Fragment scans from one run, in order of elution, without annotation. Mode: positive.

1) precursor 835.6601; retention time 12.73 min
835.660 | 100
184.075 | 99
146.981 | 36
653.611 | 32
652.590 | 31
776.596 | 25
831.721 | 19
650.574 | 18
831.673 | 18
833.560 | 18
174.958 | 17
703.804 | 16
185.082 | 15
774.530 | 15
656.598 | 14
589.561 | 14
283.018 | 13
798.018 | 13
654.622 | 13
135.005 | 13
827.630 | 13
186.080 | 12
334.867 | 12
542.492 | 12
243.946 | 12
226.953 | 12
166.060 | 12
491.372 | 12

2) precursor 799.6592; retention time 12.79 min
184.071 | 100
799.665 | 36
185.075 | 21
797.010 | 14
468.362 | 13
357.184 | 13
543.484 | 13
657.531 | 12
135.007 | 12
533.936 | 12
783.584 | 12
251.230 | 11
769.525 | 11
465.215 | 11
409.202 | 11
465.327 | 11
796.040 | 11
796.520 | 11
222.179 | 11
135.116 | 10
125.000 | 10
721.623 | 10
264.265 | 10
283.990 | 10
469.850 | 10
704.580 | 10
774.535 | 10
200.951 | 10

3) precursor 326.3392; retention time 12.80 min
326.341 | 100
102.087 | 10
252.278 | 10
280.959 | 7
135.118 | 7
285.279 | 5

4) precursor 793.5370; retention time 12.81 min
725.551 | 100
726.557 | 53
184.074 | 44
543.500 | 27
793.531 | 27
146.980 | 25
542.484 | 24
727.557 | 21
544.495 | 18
666.484 | 18
226.952 | 14
174.952 | 13
760.992 | 13
791.541 | 13
520.502 | 12
99.081 | 11
125.004 | 11
389.847 | 10
502.485 | 10
790.568 | 10
467.342 | 10
327.223 | 10
150.124 | 10
790.659 | 10
132.987 | 10
446.911 | 9
270.978 | 9
420.879 | 9

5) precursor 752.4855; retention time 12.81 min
752.489 | 100
750.539 | 12
749.559 | 11
571.522 | 9
164.005 | 9
270.980 | 9
392.295 | 8
750.101 | 8
184.074 | 8
750.001 | 8
526.316 | 8
694.332 | 7
589.552 | 7
289.046 | 7
452.405 | 7
185.126 | 7
487.967 | 7
746.801 | 7
451.432 | 7
130.075 | 7
546.360 | 6
570.538 | 6
750.635 | 6
284.809 | 6
642.431 | 6
703.545 | 6
382.230 | 6
182.014 | 6

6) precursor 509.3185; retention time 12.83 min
509.317 | 100
507.496 | 45
438.840 | 36
213.067 | 36
492.311 | 36
242.841 | 34
496.369 | 31
223.124 | 31
333.157 | 31
506.499 | 31
336.759 | 30
206.157 | 29
393.249 | 29
150.977 | 28
271.306 | 28
447.348 | 27
422.808 | 26
449.320 | 26
216.925 | 26
265.262 | 26
425.140 | 25
506.552 | 25
507.597 | 24
273.050 | 23
503.712 | 23
507.320 | 23
507.382 | 23
371.190 | 22

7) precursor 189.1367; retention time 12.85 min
189.139 | 100
134.094 | 46
149.118 | 36
135.102 | 12
172.105 | 12
120.083 | 11
147.933 | 10
159.095 | 10
176.128 | 10
187.099 | 10
131.064 | 9
174.115 | 9
171.083 | 9
160.108 | 8
118.966 | 8
176.105 | 8

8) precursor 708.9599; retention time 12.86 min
708.964 | 100
184.073 | 77
705.583 | 53
185.075 | 26
186.080 | 26
705.979 | 15
706.586 | 14
704.572 | 12
504.494 | 11
565.549 | 10
150.135 | 10
189.144 | 9
326.277 | 9
563.557 | 9
423.181 | 8
146.993 | 8
174.082 | 8
536.340 | 8
185.107 | 8
638.970 | 8
582.767 | 8
555.112 | 8
704.669 | 8
319.272 | 7
621.419 | 7
705.475 | 7
362.280 | 7
428.347 | 7

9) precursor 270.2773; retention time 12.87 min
270.279 | 100
135.001 | 18
142.155 | 13
133.983 | 12
157.108 | 12
114.086 | 11
252.281 | 11
233.197 | 10
168.020 | 10
174.132 | 9
189.160 | 9
186.137 | 8
171.112 | 8
227.236 | 7
133.099 | 6
229.221 | 6
142.827 | 4
143.108 | 4

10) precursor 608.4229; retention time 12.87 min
468.413 | 100
467.409 | 89
608.425 | 23
467.175 | 17
124.937 | 17
309.106 | 15
283.273 | 14
253.877 | 13
262.176 | 13
404.924 | 13
469.412 | 13
109.101 | 12
437.290 | 12
97.098 | 12
183.176 | 12
567.347 | 11
285.246 | 11
345.193 | 11
294.936 | 10
579.375 | 10
257.215 | 10
336.928 | 10
427.277 | 10
95.081 | 10
200.953 | 9
398.234 | 9
430.910 | 9
135.005 | 9

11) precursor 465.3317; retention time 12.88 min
465.333 | 100
463.317 | 17
135.003 | 13
421.296 | 11
239.238 | 11
175.055 | 11
380.888 | 10
389.242 | 9
158.962 | 8
353.829 | 8
422.350 | 8
421.349 | 7
463.356 | 7
447.344 | 7
200.947 | 7
227.035 | 7
447.312 | 7
407.369 | 6
451.005 | 5
381.289 | 5
459.724 | 5

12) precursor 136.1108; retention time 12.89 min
136.111 | 100
121.087 | 33
122.090 | 10
120.079 | 7
106.066 | 4
117.072 | 3
134.095 | 3
96.077 | 3
103.047 | 3
93.050 | 3
108.076 | 3
118.065 | 2
95.067 | 2
121.891 | 2
105.058 | 2

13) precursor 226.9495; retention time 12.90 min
100.116 | 100
163.964 | 98
97.953 | 95
165.159 | 87
114.959 | 85
125.967 | 83
183.095 | 80
197.115 | 80
225.126 | 77
157.078 | 73
211.128 | 72
138.962 | 68
158.964 | 68
209.111 | 60
212.855 | 52
145.953 | 50

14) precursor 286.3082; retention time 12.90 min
286.310 | 100
284.191 | 16
284.288 | 15
109.103 | 13
268.300 | 13
136.985 | 11
267.253 | 11
163.145 | 10
184.898 | 9
284.141 | 8
247.888 | 8
199.143 | 7
173.130 | 6

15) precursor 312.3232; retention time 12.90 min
312.325 | 100
242.931 | 11
310.308 | 10
296.147 | 9
310.174 | 9
226.960 | 8
152.146 | 8
309.340 | 7
135.003 | 7
268.298 | 7
158.957 | 6
260.047 | 6
310.125 | 6
255.112 | 5
243.291 | 5
266.057 | 5
310.100 | 5

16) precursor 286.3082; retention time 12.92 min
286.312 | 100
216.918 | 20
161.134 | 16
219.049 | 15
284.330 | 15
123.119 | 13
173.082 | 13
133.103 | 11
268.295 | 11
197.139 | 11
152.954 | 10
284.295 | 10
135.083 | 8
137.091 | 7

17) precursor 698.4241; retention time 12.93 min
664.944 | 100
184.076 | 87
664.446 | 80
665.439 | 26
200.952 | 26
665.933 | 24
311.294 | 24
378.280 | 23
663.912 | 18
150.129 | 16
313.273 | 15
499.350 | 15
498.914 | 14
312.309 | 14
356.872 | 14
362.257 | 13
95.084 | 13
666.470 | 13
316.147 | 12
664.861 | 12
523.454 | 12
675.945 | 12
325.282 | 11
574.825 | 11
331.184 | 11
371.282 | 11
552.500 | 11
695.651 | 11

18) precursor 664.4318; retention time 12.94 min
661.605 | 100
662.624 | 83
114.097 | 76
264.278 | 75
662.454 | 71
661.984 | 66
100.045 | 65
302.131 | 64
554.861 | 64
135.124 | 62
562.373 | 62
627.923 | 62
661.352 | 61
252.285 | 58
252.886 | 56
216.925 | 54
492.360 | 51
639.516 | 50
583.576 | 47
245.999 | 46
282.283 | 46
662.693 | 46
646.273 | 45
375.095 | 44
438.385 | 43
654.455 | 43
655.943 | 43
421.262 | 42

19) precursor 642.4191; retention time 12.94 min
621.610 | 100
264.275 | 78
356.378 | 44
592.602 | 43
335.262 | 40
288.929 | 38
253.095 | 37
281.174 | 35
459.276 | 35
265.283 | 34
181.957 | 33
317.236 | 32
420.895 | 32
340.203 | 30
352.194 | 27
507.875 | 27
336.935 | 26
412.005 | 26
505.868 | 25
599.584 | 25
202.094 | 24
287.689 | 24
345.214 | 24
542.507 | 24
640.441 | 24
200.960 | 24
626.627 | 23

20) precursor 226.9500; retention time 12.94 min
210.120 | 100
167.151 | 45
185.125 | 45
158.964 | 44
129.151 | 43
111.124 | 42
168.071 | 39
208.168 | 39
209.120 | 38
225.147 | 38
184.215 | 38
128.145 | 35
98.104 | 31
184.109 | 31

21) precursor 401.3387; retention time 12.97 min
184.077 | 100
95.088 | 90
371.247 | 87
175.113 | 79
389.277 | 72
367.006 | 48
179.180 | 48
221.039 | 46
381.253 | 44
294.128 | 44
378.758 | 42
105.070 | 41
213.166 | 40
224.059 | 40
236.014 | 40
383.341 | 40
273.001 | 40
275.255 | 40
365.335 | 40
119.098 | 38
123.084 | 38
121.105 | 38
213.942 | 38
279.219 | 38
137.134 | 37
253.203 | 37
285.267 | 37
359.077 | 37

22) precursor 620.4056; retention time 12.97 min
540.020 | 100
558.036 | 56
415.986 | 35
264.205 | 34
264.269 | 34
244.977 | 32
618.434 | 32
135.006 | 32
123.997 | 30
257.219 | 29
317.222 | 29
337.880 | 28
331.215 | 27
401.928 | 27
416.972 | 27
371.960 | 26
618.731 | 26
252.270 | 25
455.985 | 25
603.998 | 25
618.558 | 25
329.974 | 25
283.281 | 23
331.949 | 23
372.932 | 23
406.963 | 23
463.354 | 23
618.840 | 22

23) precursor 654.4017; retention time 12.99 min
620.418 | 100
620.922 | 86
621.418 | 39
631.399 | 31
217.107 | 26
621.923 | 23
652.628 | 22
164.011 | 22
633.646 | 19
622.941 | 17
200.949 | 16
651.419 | 15
90.978 | 15
158.966 | 14
428.900 | 14
355.888 | 14
227.968 | 14
311.293 | 13
312.287 | 13
510.292 | 13
226.948 | 13
184.073 | 13
493.416 | 13
588.857 | 13
651.891 | 12
245.992 | 12
401.414 | 12
140.154 | 12

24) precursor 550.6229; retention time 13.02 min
550.629 | 100
278.831 | 16
298.357 | 14
398.933 | 14
472.900 | 11
547.853 | 11
369.263 | 11
537.589 | 11
514.276 | 10
97.096 | 10
380.399 | 10
135.118 | 10
301.127 | 10
419.814 | 10
268.301 | 9
431.900 | 9
345.925 | 8
173.080 | 8
323.199 | 8
547.495 | 8
410.382 | 8
410.862 | 8
501.864 | 8
419.210 | 7
547.425 | 7
414.825 | 6
370.914 | 6
468.974 | 5

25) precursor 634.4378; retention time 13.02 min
598.394 | 100
493.429 | 44
598.900 | 38
599.417 | 24
599.896 | 23
256.259 | 19
362.926 | 18
294.864 | 15
244.045 | 14
632.501 | 14
109.101 | 14
139.113 | 14
410.249 | 13
599.380 | 13
632.449 | 13
251.223 | 12
257.208 | 12
434.821 | 12
286.305 | 12
218.975 | 11
600.410 | 11
226.944 | 11
240.270 | 11
183.170 | 11
423.373 | 11
493.362 | 11
257.262 | 10
494.430 | 10

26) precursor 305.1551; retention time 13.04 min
305.156 | 100
107.084 | 13
193.100 | 12
303.279 | 10
287.195 | 9
303.141 | 7
198.862 | 7
273.056 | 6
265.155 | 5

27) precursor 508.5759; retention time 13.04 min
508.579 | 100
135.003 | 10
100.072 | 8
506.548 | 8
422.272 | 8
505.424 | 8
447.327 | 7
496.387 | 7
203.974 | 7
311.293 | 7
493.535 | 6
506.386 | 6
342.197 | 6
284.292 | 6
506.324 | 6
173.078 | 5
506.434 | 5
270.314 | 5
467.329 | 5
423.340 | 4
492.351 | 4
505.373 | 4
467.368 | 4
490.427 | 4
453.362 | 4
469.315 | 4
467.234 | 4

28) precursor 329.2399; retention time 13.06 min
329.243 | 100
286.283 | 39
285.281 | 26
287.303 | 11
327.230 | 9
272.251 | 9
135.114 | 8
287.279 | 8
289.327 | 8
165.021 | 8
273.263 | 8
272.107 | 8
111.114 | 7
311.156 | 7
285.141 | 6
271.247 | 6
326.284 | 6
250.262 | 6
258.112 | 6
261.101 | 6
327.345 | 6
268.260 | 5
327.262 | 5
326.701 | 5

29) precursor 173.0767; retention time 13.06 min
173.076 | 100
146.085 | 13
135.107 | 10

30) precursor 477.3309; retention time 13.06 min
477.334 | 100
475.322 | 49
461.332 | 7
107.965 | 6
361.216 | 6
250.187 | 6
339.198 | 5
474.317 | 5
348.232 | 5
163.111 | 5
280.206 | 5
135.003 | 5
409.331 | 5
475.456 | 5
255.176 | 5
369.226 | 5
436.970 | 5
438.344 | 4
435.303 | 4
417.274 | 4
445.448 | 4
390.173 | 4
329.199 | 4
277.302 | 4
330.247 | 4
417.326 | 4
274.875 | 4
295.795 | 4

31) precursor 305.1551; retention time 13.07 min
305.157 | 100
273.092 | 11
208.108 | 10
285.269 | 9
303.288 | 7
303.162 | 5

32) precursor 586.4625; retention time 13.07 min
299.140 | 100
586.467 | 84
284.296 | 73
285.296 | 31
554.371 | 17
197.123 | 14
259.108 | 13
584.258 | 12
258.275 | 12
272.130 | 12
300.150 | 12
584.877 | 12
273.125 | 11
313.217 | 11
269.088 | 11
342.275 | 11
311.202 | 10
555.891 | 10
268.292 | 10
506.942 | 10
195.061 | 10
199.092 | 10
569.450 | 10
173.077 | 9
282.713 | 9
403.178 | 9
554.878 | 9
554.325 | 9

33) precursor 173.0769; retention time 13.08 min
173.077 | 100
160.099 | 14
135.114 | 12
147.034 | 9
159.095 | 8
144.083 | 7
134.098 | 7
107.967 | 6

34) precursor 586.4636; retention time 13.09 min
284.294 | 100
586.467 | 68
554.367 | 57
554.875 | 22
299.142 | 18
150.130 | 16
584.375 | 16
555.372 | 15
584.445 | 14
285.222 | 13
212.138 | 13
107.963 | 11
425.400 | 11
375.212 | 11
528.354 | 10
190.095 | 10
240.279 | 10
176.988 | 9
565.860 | 9
255.173 | 9
212.100 | 9
250.177 | 9
584.873 | 9
300.144 | 8
237.106 | 8
584.258 | 8
285.300 | 8
565.396 | 8

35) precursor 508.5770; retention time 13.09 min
508.582 | 100
485.306 | 9
205.121 | 8
243.937 | 8
283.262 | 8
256.299 | 8
140.959 | 7
135.005 | 7
147.085 | 7
311.929 | 7
284.292 | 6
506.575 | 6
382.295 | 6
450.337 | 5
506.355 | 5
383.335 | 5
467.329 | 5
506.324 | 5
465.378 | 5
123.115 | 5
465.333 | 5
227.008 | 5
270.323 | 5
359.308 | 5
313.974 | 4
343.214 | 4
427.334 | 4
469.367 | 4

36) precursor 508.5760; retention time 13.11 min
508.581 | 100
204.908 | 13
99.117 | 12
153.051 | 12
468.974 | 12
222.153 | 11
297.344 | 11
117.094 | 10
373.199 | 10
506.296 | 10
506.462 | 9
189.122 | 9
144.141 | 9
221.141 | 9
256.254 | 9
311.356 | 9
433.320 | 9
270.333 | 9
466.327 | 8
465.322 | 8
504.105 | 8
143.087 | 8
226.955 | 8
415.774 | 8
506.395 | 7
256.293 | 7
239.962 | 7
371.194 | 7

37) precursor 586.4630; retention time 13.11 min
284.296 | 100
586.464 | 48
554.368 | 30
195.008 | 24
240.267 | 21
584.498 | 16
285.297 | 15
341.252 | 13
584.873 | 13
163.111 | 13
301.179 | 13
315.001 | 12
546.364 | 11
395.435 | 11
425.399 | 11
554.880 | 11
421.287 | 11
521.355 | 10
453.434 | 10
442.315 | 10
286.305 | 10
449.341 | 10
250.177 | 10
382.992 | 10
268.298 | 9
251.192 | 9
313.047 | 9
336.927 | 9

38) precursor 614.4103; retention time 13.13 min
614.416 | 100
571.371 | 24
612.571 | 14
120.966 | 14
452.412 | 13
598.462 | 11
329.238 | 10
342.883 | 10
612.649 | 10
279.005 | 10
458.466 | 10
142.030 | 9
195.175 | 9
201.184 | 9
546.853 | 9
164.007 | 9
284.054 | 9
97.059 | 9
217.200 | 9
596.579 | 9
186.126 | 9
135.008 | 8
227.182 | 8
416.892 | 8
390.205 | 8
123.120 | 8
184.885 | 8
572.371 | 8

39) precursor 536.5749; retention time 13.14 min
536.578 | 100
284.294 | 39
533.356 | 17
240.267 | 15
107.969 | 14
510.354 | 13
285.301 | 13
533.445 | 12
534.376 | 12
454.983 | 12
473.186 | 12
381.230 | 11
150.129 | 11
314.024 | 11
533.365 | 11
129.986 | 11
480.352 | 11
298.203 | 10
532.351 | 10
533.864 | 10
275.902 | 10
312.323 | 10
206.112 | 9
510.857 | 9
338.969 | 9
493.337 | 9
532.875 | 9
479.336 | 9

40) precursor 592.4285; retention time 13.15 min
257.210 | 100
451.412 | 49
258.216 | 33
229.179 | 31
336.227 | 30
592.430 | 30
364.259 | 17
452.415 | 14
264.269 | 14
589.409 | 12
380.212 | 11
97.071 | 11
131.103 | 10
266.281 | 10
226.216 | 9
184.889 | 9
576.570 | 9
577.604 | 9
531.484 | 8
308.179 | 8
413.878 | 8
183.175 | 8
420.875 | 8
576.433 | 8
169.168 | 8
208.025 | 7
104.080 | 7
589.484 | 7

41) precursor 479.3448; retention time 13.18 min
479.349 | 100
477.331 | 91
330.214 | 12
164.921 | 12
135.005 | 12
343.885 | 11
238.162 | 11
344.857 | 11
212.031 | 10
477.447 | 10
213.061 | 9
243.952 | 9
459.314 | 9
144.081 | 9
436.279 | 9
196.170 | 9
441.324 | 9
442.344 | 9
113.095 | 9
213.133 | 9
476.320 | 9
271.168 | 8
232.143 | 8
233.963 | 8
357.199 | 8
445.309 | 7
350.304 | 7
329.242 | 7

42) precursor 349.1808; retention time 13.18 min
349.184 | 100
343.284 | 12
264.271 | 12
323.146 | 12
184.068 | 12
299.090 | 11
225.102 | 10
266.951 | 9
307.262 | 8
346.337 | 8

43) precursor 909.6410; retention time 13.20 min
909.647 | 100
226.953 | 8
432.923 | 5
185.884 | 5
667.098 | 5
361.193 | 5
243.947 | 4
645.582 | 4
394.885 | 4
148.110 | 4
522.586 | 4
492.165 | 4
905.692 | 4
146.982 | 4
382.899 | 4
694.473 | 4
227.236 | 4
661.430 | 4
698.480 | 4
776.565 | 4
276.927 | 4
434.236 | 4
551.255 | 4
566.996 | 4
678.543 | 4
129.990 | 4
200.953 | 4
656.643 | 4

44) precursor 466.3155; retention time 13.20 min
466.319 | 100
464.359 | 12
243.943 | 11
195.113 | 9
464.228 | 8
282.312 | 7
397.095 | 7
276.878 | 7
409.387 | 7
429.513 | 7
107.971 | 6
245.986 | 6
326.183 | 6
200.082 | 6
109.099 | 6
448.131 | 6
437.302 | 5
260.942 | 5
449.324 | 5
464.528 | 5
463.309 | 5
328.942 | 5
421.250 | 5
184.074 | 4
453.820 | 4
461.462 | 4
270.978 | 4
425.353 | 4

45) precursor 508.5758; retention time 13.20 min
508.578 | 100
506.579 | 12
110.099 | 10
467.355 | 10
389.328 | 9
163.050 | 9
505.491 | 9
492.548 | 9
216.915 | 9
186.126 | 8
257.301 | 8
449.324 | 8
218.913 | 8
500.955 | 8
135.056 | 7
178.992 | 7
339.225 | 7
452.329 | 7
312.094 | 7
334.302 | 7
352.905 | 7
270.314 | 7
158.959 | 7
310.366 | 7
256.270 | 7
375.937 | 7
387.320 | 7
226.959 | 6

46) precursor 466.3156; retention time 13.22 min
466.320 | 100
270.979 | 19
336.785 | 15
188.097 | 12
194.009 | 12
464.360 | 12
463.474 | 11
158.966 | 10
282.275 | 10
328.939 | 10
392.220 | 10
175.039 | 10
243.940 | 10
227.954 | 9
464.499 | 9
385.302 | 9
408.285 | 9
330.920 | 9
406.281 | 9
340.213 | 8
425.358 | 8
423.972 | 8
464.444 | 8
463.343 | 8
248.054 | 8
381.289 | 8
425.288 | 7
410.319 | 7

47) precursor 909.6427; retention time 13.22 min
909.640 | 100
907.627 | 18
226.953 | 16
135.007 | 14
265.963 | 12
486.316 | 12
202.958 | 12
146.984 | 11
316.020 | 11
270.978 | 11
384.853 | 11
503.503 | 11
838.655 | 11
473.910 | 10
710.849 | 10
907.689 | 10
357.060 | 10
367.095 | 10
577.423 | 10
310.921 | 10
654.615 | 10
423.132 | 9
454.970 | 9
655.593 | 9
839.859 | 9
369.310 | 9
449.911 | 9
660.597 | 9

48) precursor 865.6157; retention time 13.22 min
865.622 | 100
226.950 | 14
184.070 | 10
804.633 | 9
863.707 | 8
726.558 | 8
502.507 | 7
862.621 | 6
270.972 | 6
829.939 | 6
465.237 | 6
327.356 | 6
863.646 | 6
443.878 | 5
349.950 | 5
447.900 | 5
523.601 | 5
508.669 | 5
472.797 | 5
862.682 | 5
667.486 | 5
228.968 | 5
146.986 | 5
469.928 | 5
701.114 | 5
725.559 | 5
771.957 | 5
807.554 | 5

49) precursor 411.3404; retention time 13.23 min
411.342 | 100
264.270 | 20
339.310 | 14
184.893 | 12
301.142 | 12
395.384 | 11
143.061 | 11
144.069 | 10
242.283 | 10
216.925 | 10
392.346 | 10
274.891 | 9
377.173 | 7
408.374 | 6
184.066 | 6
243.934 | 6

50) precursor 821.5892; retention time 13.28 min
821.595 | 100
818.654 | 16
360.323 | 15
184.073 | 13
407.317 | 12
95.089 | 11
481.354 | 11
479.356 | 10
482.469 | 10
480.346 | 10
638.590 | 10
338.881 | 10
217.102 | 10
226.948 | 10
146.982 | 9
413.263 | 9
476.291 | 9
753.577 | 9
819.586 | 9
361.330 | 9
749.508 | 9
124.999 | 8
819.517 | 8
216.936 | 8
443.929 | 8
350.375 | 8
460.903 | 8
497.288 | 8

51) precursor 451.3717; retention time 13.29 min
451.375 | 100
413.264 | 27
449.342 | 15
137.127 | 9
106.073 | 7
239.145 | 7
107.088 | 6
225.138 | 6
241.218 | 6
449.224 | 6
449.404 | 6
255.211 | 6
404.233 | 6
135.005 | 6
438.214 | 6
244.926 | 5
221.175 | 5
144.076 | 5
200.237 | 5
296.898 | 5
383.300 | 5
407.308 | 5
449.272 | 5
282.961 | 4
336.880 | 4
417.330 | 4
447.474 | 4
282.278 | 4

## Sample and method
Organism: Fusobacterium periodonticum
MS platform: maXis
Run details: material: biofilm extract
Data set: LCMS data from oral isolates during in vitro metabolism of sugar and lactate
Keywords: oral bacteria
Repository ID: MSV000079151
